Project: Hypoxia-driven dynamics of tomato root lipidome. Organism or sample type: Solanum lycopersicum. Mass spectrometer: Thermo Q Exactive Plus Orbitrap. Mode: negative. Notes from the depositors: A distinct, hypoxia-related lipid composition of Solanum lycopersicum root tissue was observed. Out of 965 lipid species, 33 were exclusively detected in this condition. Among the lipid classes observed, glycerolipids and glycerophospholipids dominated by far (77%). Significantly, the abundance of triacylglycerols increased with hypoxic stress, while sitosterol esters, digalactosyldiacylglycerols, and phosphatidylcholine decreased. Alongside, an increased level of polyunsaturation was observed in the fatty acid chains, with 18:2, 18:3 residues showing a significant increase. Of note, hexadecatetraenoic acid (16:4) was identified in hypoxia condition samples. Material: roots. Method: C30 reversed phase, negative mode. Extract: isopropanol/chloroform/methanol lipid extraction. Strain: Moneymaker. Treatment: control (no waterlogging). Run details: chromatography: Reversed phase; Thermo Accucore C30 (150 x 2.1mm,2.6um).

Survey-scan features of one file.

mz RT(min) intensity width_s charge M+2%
119.9306 2.54 7.8e4 80 - -
153.8674 2.54 7.0e4 8 - -
496.2679 2.54 6.0e4 19 - -
112.9976 2.54 5.9e4 14 - -
371.8857 2.54 5.2e4 58 - -
136.8904 2.56 2.9e5 33 - -
213.9181 2.56 1.9e5 83 - -
259.9006 2.56 1.7e5 35 - -
135.8936 2.56 1.3e5 33 - -
293.8697 2.56 9.4e4 30 - -
144.9282 2.56 9.3e4 46 - -
304.8984 2.59 1.4e5 61 - -
200.8581 2.62 4.3e5 59 - -
269.2123 2.62 1.5e5 38 - -
200.8507 2.62 1.4e5 61 - -
417.8757 2.62 1.2e5 33 1 -
201.8584 2.62 1.0e5 56 - -
256.9062 2.62 9.6e4 37 - -
163.9208 2.62 7.6e4 54 - -
197.8558 2.62 7.5e4 43 - -
244.8484 2.62 6.1e4 19 - -
143.9357 2.67 6.9e4 182 - -
548.2993 2.67 5.7e4 25 1 -
206.8826 2.72 7.4e4 123 - -
112.9799 2.72 6.8e4 14 - -
314.8605 2.72 6.7e4 99 - -
112.9977 2.75 5.6e4 24 - -
319.2312 2.78 3.1e5 31 1 -
433.2358 2.78 1.0e5 51 - -
505.3018 2.78 7.6e4 16 1 -
146.9222 2.81 3.5e5 338 - -
490.2938 2.81 5.2e4 18 - -
483.2727 2.83 3.7e5 33 1 -
337.2056 2.83 2.4e5 16 - -
443.3490 2.83 6.3e4 13 - -
339.1999 2.86 4.8e5 38 1 -
115.9151 2.86 1.1e5 34 - -
328.0985 2.86 1.0e5 21 - -
480.2730 2.86 7.5e4 24 1 -
561.3279 2.86 7.3e4 27 1 -
144.9162 2.88 7.8e4 41 - -
344.0932 2.91 2.2e5 21 - -
299.0955 2.91 1.2e5 19 - -
578.3461 2.91 9.3e4 29 - -
100.9245 2.94 4.3e5 11 - -
144.9175 2.94 5.7e4 18 - -
666.0597 2.97 2.7e5 53 1 -
585.3045 2.99 2.5e5 16 1 -
112.9801 3.02 8.9e4 35 - -
390.2862 3.02 8.4e4 10 - -
458.2738 3.02 6.5e4 10 - -
699.3810 3.05 1.4e5 16 1 -
183.8970 3.05 1.0e5 93 - -
132.8666 3.05 1.0e5 10 - -
147.9258 3.05 8.3e4 59 - -
241.9133 3.07 2.0e5 100 - -
113.0231 3.07 1.6e5 16 - -
566.3461 3.07 1.6e5 30 1 -
807.4022 3.10 1.6e5 19 1 -
174.9254 3.10 1.6e5 118 - -
129.9351 3.10 1.3e5 60 - -
480.3084 3.10 7.4e4 27 1 -
175.9237 3.10 5.3e4 27 - -
127.0388 3.15 7.7e4 103 - -
513.3320 3.15 7.7e4 11 - -
115.8785 3.18 1.2e5 32 - -
115.9153 3.18 1.1e5 35 - -
144.8652 3.18 8.0e4 38 - -
116.8858 3.18 6.2e4 38 - -
203.8830 3.18 5.9e4 124 - -
381.2316 3.21 1.6e5 14 1 -
444.1245 3.21 1.3e5 19 - -
428.1294 3.21 7.1e4 19 1 -
193.9306 3.21 6.7e4 32 - -
112.9977 3.21 6.6e4 11 - -
935.3949 3.21 6.5e4 25 1 -
117.9177 3.23 5.0e5 20 - -
114.9327 3.23 4.9e5 466 - -
130.9277 3.23 2.8e5 121 - -
115.9236 3.23 1.4e5 372 - -
287.9036 3.23 1.0e5 129 - -
144.9282 3.23 9.7e4 22 - -
112.9883 3.23 9.6e4 14 - -
116.9237 3.23 8.7e4 32 - -
116.9314 3.23 6.4e4 51 - -
100.9245 3.26 5.0e5 35 - -
113.9875 3.26 3.1e5 67 - -
115.9592 3.26 1.2e5 8 - -
112.9810 3.26 8.7e4 8 - -
173.8681 3.26 5.7e4 10 - -
132.9148 3.29 5.3e4 40 - -
112.9883 3.31 9.9e4 22 - -
432.2963 3.31 7.5e4 27 - -
572.3839 3.33 2.2e5 17 - -
299.2016 3.33 5.5e4 16 - -
497.2885 3.36 1.7e5 20 1 -
115.9602 3.36 1.2e5 16 - -
115.9150 3.41 1.3e5 20 - -
112.9804 3.41 8.9e4 56 - -
144.9162 3.41 8.7e4 13 - -
